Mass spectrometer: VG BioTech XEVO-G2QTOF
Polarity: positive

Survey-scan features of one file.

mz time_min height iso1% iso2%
277.031 1.01 3.0e2 - -
241.153 1.02 3.1e2 - -
312.131 1.02 2.8e2 - -
310.086 1.02 5.8e2 - -
197.072 1.02 3.6e2 - -
177.037 1.03 3.8e2 - -
230.990 1.03 3.8e2 - -
184.073 1.03 4.5e2 - -
143.034 1.03 4.5e2 - -
162.021 1.03 3.7e2 - -
197.062 1.03 3.3e2 - -
176.121 1.06 2.9e2 - -
310.090 1.06 4.9e2 - -
104.108 1.06 5.6e2 - -
233.059 1.07 3.8e2 - -
162.022 1.07 3.0e2 - -
310.091 1.08 5.4e2 - -
358.097 1.08 3.5e2 - -
115.038 1.08 3.2e2 - -
175.023 1.09 5.1e2 - -
133.060 1.10 3.7e2 - -
143.033 1.10 3.1e2 - -
196.046 1.10 4.5e2 14 -
141.956 1.10 3.1e2 - -
212.062 1.11 3.2e2 - -
175.025 1.11 5.0e2 - -
234.019 1.11 3.3e2 - -
171.030 1.11 2.8e2 - -
160.060 1.11 3.6e2 - -
263.087 1.11 3.4e2 - -
230.989 1.12 4.4e2 - -
129.018 1.12 3.2e2 - -
212.059 1.12 4.4e2 - -
157.016 1.13 3.5e2 - -
405.012 1.13 3.3e2 - -
263.084 1.15 3.3e2 - -
263.087 1.15 3.4e2 - -
233.063 1.16 2.8e2 - -
212.057 1.16 4.8e2 - -
104.108 1.17 3.0e2 - -
